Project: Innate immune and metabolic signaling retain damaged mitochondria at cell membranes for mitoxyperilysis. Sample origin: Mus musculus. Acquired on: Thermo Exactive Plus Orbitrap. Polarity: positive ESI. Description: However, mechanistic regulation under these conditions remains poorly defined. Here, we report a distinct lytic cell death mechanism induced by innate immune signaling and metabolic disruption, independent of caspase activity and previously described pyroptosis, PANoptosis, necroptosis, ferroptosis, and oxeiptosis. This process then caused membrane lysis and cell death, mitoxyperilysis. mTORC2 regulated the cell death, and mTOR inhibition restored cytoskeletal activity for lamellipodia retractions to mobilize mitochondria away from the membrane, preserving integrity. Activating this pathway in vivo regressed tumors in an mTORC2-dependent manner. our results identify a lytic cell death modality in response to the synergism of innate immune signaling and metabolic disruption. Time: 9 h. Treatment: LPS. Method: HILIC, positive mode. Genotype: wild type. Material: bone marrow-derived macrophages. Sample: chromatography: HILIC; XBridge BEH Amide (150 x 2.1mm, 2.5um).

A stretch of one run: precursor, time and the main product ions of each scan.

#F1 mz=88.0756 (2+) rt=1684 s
56.0497 1
60.0447 3
70.0652 33
71.0492 2
71.0686 2
72.9981 3
88.0757 100

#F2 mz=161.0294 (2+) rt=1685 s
101.0083 21
119.0189 100
120.0194 3
137.0295 26
143.0352 6
161.0296 6
179.0400 6
179.0570 2

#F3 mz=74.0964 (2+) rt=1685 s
56.0498 6
57.0338 10
74.0964 100

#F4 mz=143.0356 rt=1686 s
101.0083 21
102.0090 6
119.0190 100
120.0195 25
125.0248 3
137.0295 29
138.0301 7
143.0354 18

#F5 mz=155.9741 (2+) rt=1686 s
58.0654 3
70.9579 26
72.9371 6
88.9684 12
90.9476 6
111.9844 31
114.9475 3
129.9950 10
132.9583 73
150.9688 100
155.9742 7
168.9794 2
173.9848 6

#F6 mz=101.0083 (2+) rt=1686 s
53.0025 4
55.0545 25
56.0498 3
57.0702 86
59.0494 6
59.0606 15
60.0446 3
82.9977 2
101.0083 30
119.0189 100

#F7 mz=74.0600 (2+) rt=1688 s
56.0498 15
57.0338 25
74.0600 100

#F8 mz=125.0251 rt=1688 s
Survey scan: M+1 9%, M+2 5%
55.0545 2
69.0700 2
97.0648 3
101.0084 5
102.0090 21
119.0189 21
120.0195 100

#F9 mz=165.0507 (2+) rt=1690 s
57.0702 2
69.0335 4
95.0855 3
101.0083 16
109.1012 4
119.0190 73
119.0856 3
123.0804 3
124.0243 11
137.0296 24
142.0350 100
160.0455 22

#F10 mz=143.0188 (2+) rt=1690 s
101.0083 19
102.0090 6
119.0189 100
120.0194 24
125.0246 2
137.0295 28
138.0300 7
161.0462 7

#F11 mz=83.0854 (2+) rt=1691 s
53.0026 3
53.0389 4
55.0546 100
56.0498 6
59.5213 2
71.0291 4
83.0855 9
101.0083 2

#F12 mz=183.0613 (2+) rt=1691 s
81.0699 4
95.0855 5
101.0082 5
105.0335 13
118.0349 4
119.0190 16
123.0804 17
123.1168 3
124.0244 4
136.0456 3
137.0295 5
137.0961 4
142.0350 42
160.0455 100
176.9829 3
177.0094 9
178.0103 4
178.0560 27

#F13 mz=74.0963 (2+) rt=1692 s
56.0498 7
57.0338 9
74.0964 100

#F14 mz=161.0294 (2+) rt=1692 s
101.0083 19
119.0189 100
120.0195 3
137.0295 31
143.0352 7
161.0295 7
179.0401 7
179.0570 3

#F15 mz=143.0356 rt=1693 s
101.0083 21
102.0090 5
119.0189 100
120.0195 21
137.0295 28
138.0300 6
143.0354 15

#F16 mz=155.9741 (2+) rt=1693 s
58.0655 3
70.9579 27
72.9371 7
88.9684 12
90.9477 7
110.0712 3
111.9844 33
129.9950 9
132.9583 78
150.9689 100
155.9741 9
168.9793 3
173.9847 6

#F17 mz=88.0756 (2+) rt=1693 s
53.0389 1
56.0497 1
60.0446 2
70.0652 31
71.0492 2
71.0685 1
72.9981 4
88.0757 100

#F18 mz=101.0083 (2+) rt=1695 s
53.0026 5
55.0545 26
56.0498 3
57.0702 92
59.0494 6
59.0606 12
60.0446 3
82.9976 2
101.0083 30
119.0189 100

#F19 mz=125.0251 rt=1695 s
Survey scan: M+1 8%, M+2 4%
55.0545 3
69.0699 3
97.0648 3
101.0083 5
102.0090 23
119.0189 22
120.0195 100

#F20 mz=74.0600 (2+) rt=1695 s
56.0498 14
57.0338 23
74.0600 100

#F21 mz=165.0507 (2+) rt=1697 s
69.0335 4
95.0855 3
101.0083 16
109.1011 3
119.0189 73
119.0855 2
123.0804 2
124.0243 11
137.0296 20
142.0349 100
160.0454 18

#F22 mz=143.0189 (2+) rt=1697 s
101.0083 19
102.0090 6
119.0189 100
120.0194 23
137.0295 28
138.0300 7
161.0461 7

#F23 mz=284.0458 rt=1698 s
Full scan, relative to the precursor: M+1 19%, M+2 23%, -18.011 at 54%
219.0198 4
225.0085 3
243.0195 14
260.0461 3
261.0301 100

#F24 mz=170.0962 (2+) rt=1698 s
70.0650 1
92.0494 9
93.0573 7
111.0917 7
153.0698 1
170.0964 100

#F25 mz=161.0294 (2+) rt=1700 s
87.0441 2
101.0083 18
119.0189 100
120.0195 3
137.0295 31
143.0352 6
161.0295 7
179.0400 8
179.0570 3

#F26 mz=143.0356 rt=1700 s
101.0083 21
102.0090 5
119.0189 100
120.0194 22
137.0295 28
138.0300 7
143.0353 16

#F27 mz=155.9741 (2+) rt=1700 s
58.0654 3
70.9579 29
72.9371 7
88.9684 11
90.9477 5
111.9844 31
114.9477 2
129.9950 10
132.9582 75
150.9688 100
155.9742 8
168.9795 3
173.9846 5

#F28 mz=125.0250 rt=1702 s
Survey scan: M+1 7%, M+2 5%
55.0546 2
69.0700 3
81.0699 2
97.0648 2
101.0083 4
102.0090 20
107.0854 2
119.0189 20
120.0195 100

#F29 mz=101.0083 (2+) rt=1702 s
53.0025 5
55.0545 27
56.0498 4
57.0702 90
59.0494 6
59.0606 15
60.0446 3
101.0083 28
119.0189 100

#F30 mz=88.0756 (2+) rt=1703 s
56.0498 1
60.0446 3
70.0652 30
71.0491 1
71.0685 2
72.9981 3
88.0757 100

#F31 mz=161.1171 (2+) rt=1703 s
87.0440 2
101.0083 20
119.0189 100
120.0194 3
137.0294 28
143.0353 7
179.0399 6
179.0567 3

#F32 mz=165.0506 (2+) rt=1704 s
69.0335 4
81.0698 3
95.0854 2
101.0083 17
109.1012 3
119.0189 73
119.0855 3
123.0804 3
124.0243 12
137.0295 23
137.0960 2
142.0349 100
147.0805 2
147.1169 2
160.0454 19

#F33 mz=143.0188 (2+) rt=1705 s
101.0083 19
102.0090 6
119.0189 100
120.0194 26
137.0295 29
138.0300 7
161.0461 7

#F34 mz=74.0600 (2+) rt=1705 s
56.0498 17
57.0338 23
74.0600 100

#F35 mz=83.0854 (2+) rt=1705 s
53.0025 3
53.0389 3
55.0545 100
56.0498 6
59.5213 2
60.5201 2
71.0291 4
83.0855 8

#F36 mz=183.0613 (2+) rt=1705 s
81.0699 4
95.0854 8
101.0083 5
105.0335 17
107.0855 3
109.1013 4
118.0349 5
119.0189 16
123.0805 18
124.0243 6
136.0455 4
137.0297 4
137.0961 6
142.0349 56
160.0455 100
176.9830 3
177.0095 7
178.0560 28

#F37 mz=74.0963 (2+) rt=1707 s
56.0498 6
57.0338 10
74.0964 100

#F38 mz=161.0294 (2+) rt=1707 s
101.0083 19
119.0189 100
120.0194 2
137.0295 30
143.0352 7
161.0294 6
179.0400 8
179.0569 3

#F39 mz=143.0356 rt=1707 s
101.0083 20
102.0090 6
119.0189 100
120.0195 24
137.0295 29
138.0300 7
143.0353 18

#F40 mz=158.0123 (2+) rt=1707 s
56.9651 5
57.9351 7
75.9452 4
93.9559 7
98.9753 75
116.9719 100
116.9859 64
131.9954 8
134.9586 10
134.9964 30
152.9692 35
153.0069 3
170.9799 5
175.9850 4

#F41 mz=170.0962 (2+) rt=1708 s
70.0651 1
92.0494 7
93.0572 8
111.0916 8
170.0964 100

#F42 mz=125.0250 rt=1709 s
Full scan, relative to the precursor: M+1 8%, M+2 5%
55.0545 4
69.0699 4
79.0542 2
97.0647 3
101.0084 4
102.0090 21
119.0189 21
120.0195 100

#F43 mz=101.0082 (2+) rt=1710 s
53.0025 6
55.0545 30
56.0498 3
57.0702 100
59.0494 6
59.0606 16
60.0446 4
101.0083 26
119.0189 97

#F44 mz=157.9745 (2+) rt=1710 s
56.9650 6
57.9350 7
72.0808 2
75.9453 4
93.9558 7
98.9753 86
116.9719 100
116.9858 69
131.9954 8
134.9585 11
134.9964 36
152.9692 43
153.0069 3
170.9798 6
175.9850 3

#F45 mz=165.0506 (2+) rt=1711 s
69.0335 3
81.0698 3
82.9978 2
95.0855 4
101.0083 20
109.1011 5
119.0190 77
119.0855 3
123.0804 4
124.0244 13
137.0296 22
137.0961 3
142.0350 100
147.0805 3
147.1168 2
160.0455 20

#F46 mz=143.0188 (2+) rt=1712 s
101.0083 19
102.0090 6
119.0189 100
120.0195 24
137.0295 28
138.0300 7
161.0461 7

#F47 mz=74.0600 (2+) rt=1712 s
56.0498 17
57.0338 23
74.0601 100

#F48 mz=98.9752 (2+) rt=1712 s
56.9651 100
71.0492 3
98.9753 52
116.9859 41

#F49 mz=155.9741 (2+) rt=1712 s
58.0654 3
70.9579 26
72.9371 7
88.9684 11
90.9477 6
111.9844 33
114.9475 3
129.9950 8
132.9583 76
150.9689 100
155.9741 8
168.9794 3
173.9849 6

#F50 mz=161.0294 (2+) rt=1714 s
87.0440 3
101.0084 17
119.0190 100
120.0195 4
137.0295 33
143.0354 7
161.0296 6
179.0401 8
179.0567 3

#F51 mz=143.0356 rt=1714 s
101.0083 21
102.0090 5
119.0189 100
120.0194 22
137.0295 29
138.0300 7
143.0353 16

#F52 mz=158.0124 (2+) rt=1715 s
56.9651 7
57.9351 7
72.0808 2
75.9453 4
93.9559 5
98.9753 100
116.9719 87
116.9859 80
131.9954 8
134.9586 11
134.9964 40
152.9692 34
153.0070 5
170.9799 4
175.9851 4

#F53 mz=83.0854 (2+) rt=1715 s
53.0026 3
53.0389 4
55.0546 100
56.0498 7
59.5213 3
71.0292 3
72.0278 2
83.0855 8

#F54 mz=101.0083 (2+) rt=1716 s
53.0025 6
55.0545 29
56.0498 3
57.0702 100
59.0494 6
59.0606 18
60.0446 3
72.0807 2
83.0491 2
101.0083 25
119.0189 95

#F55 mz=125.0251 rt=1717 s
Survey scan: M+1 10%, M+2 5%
55.0545 4
69.0700 3
79.0542 3
97.0648 3
101.0084 4
102.0090 21
119.0190 20
120.0195 100

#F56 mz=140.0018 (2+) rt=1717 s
56.9651 14
98.9753 100
116.9859 84
134.9965 43
153.0072 4

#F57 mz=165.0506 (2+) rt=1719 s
69.0335 4
81.0698 2
95.0855 4
101.0083 14
109.1013 5
119.0189 80
119.0856 3
123.0805 3
124.0243 12
137.0295 20
142.0349 100
147.0805 3
160.0455 21

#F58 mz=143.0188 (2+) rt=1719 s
101.0083 20
102.0090 6
119.0189 100
120.0194 25
137.0295 28
138.0300 7
161.0461 7

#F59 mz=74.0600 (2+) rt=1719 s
56.0498 15
57.0338 22
74.0600 100

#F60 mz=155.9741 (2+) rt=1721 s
70.9579 30
72.9371 7
88.9684 12
90.9477 6
111.9844 36
114.9474 3
129.9950 9
132.9583 84
150.9688 100
155.9742 8
168.9793 2
173.9849 6

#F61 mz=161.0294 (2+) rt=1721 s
87.0441 3
101.0083 16
119.0189 100
120.0195 3
137.0295 32
143.0354 6
161.0295 7
179.0401 7
179.0568 4

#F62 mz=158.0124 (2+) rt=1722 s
56.9651 6
57.9351 5
75.9453 3
93.9559 4
98.9753 100
116.9719 65
116.9859 82
131.9954 6
134.9585 7
134.9964 40
152.9692 25
153.0070 4
170.9797 4
175.9850 3

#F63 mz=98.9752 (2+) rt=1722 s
56.9651 100
71.0492 2
98.9753 54
116.9859 41

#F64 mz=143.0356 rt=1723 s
101.0084 18
102.0090 5
119.0190 100
120.0195 24
137.0295 31
138.0301 8
143.0354 16

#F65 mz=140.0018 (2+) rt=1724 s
56.9651 12
98.9753 100
116.9859 81
134.9964 40
153.0070 3

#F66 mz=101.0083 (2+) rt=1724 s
53.0025 6
55.0546 28
56.0498 4
57.0702 100
59.0494 5
59.0606 16
60.0446 4
101.0083 19
119.0190 86

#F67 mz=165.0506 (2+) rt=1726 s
69.0336 5
81.0698 3
82.9977 2
95.0855 4
101.0083 17
109.1012 4
119.0189 74
119.0855 4
123.0804 3
124.0243 12
137.0295 20
142.0349 100
147.0804 3
160.0455 20

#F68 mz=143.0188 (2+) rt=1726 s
101.0083 20
102.0090 5
119.0189 100
120.0195 23
137.0295 28
138.0301 7
161.0462 6

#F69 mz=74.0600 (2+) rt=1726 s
56.0498 16
57.0338 24
74.0600 100

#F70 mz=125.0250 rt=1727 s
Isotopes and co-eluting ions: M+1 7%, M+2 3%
55.0546 5
69.0336 2
69.0700 4
79.0542 3
81.0699 3
97.0648 4
101.0083 3
102.0090 22
107.0855 2
119.0189 22
120.0195 100

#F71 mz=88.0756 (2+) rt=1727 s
56.0498 1
60.0447 3
70.0652 31
71.0492 2
71.0685 2
72.9981 3
88.0757 100

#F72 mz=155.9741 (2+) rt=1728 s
70.9579 33
72.9371 8
88.9684 11
90.9477 6
111.9844 39
114.9474 3
129.9950 9
132.9582 100
150.9688 99
155.9742 9
173.9849 6

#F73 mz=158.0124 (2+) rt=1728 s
56.9651 6
57.9350 4
75.9453 2
93.9559 3
98.9753 100
116.9719 52
116.9859 78
131.9954 3
134.9586 6
134.9964 40
152.9691 20
153.0071 4
170.9798 3
175.9850 2

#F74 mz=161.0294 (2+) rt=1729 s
87.0441 3
101.0083 17
119.0190 100
120.0194 3
137.0295 33
143.0353 7
161.0296 6
179.0401 8
179.0568 3
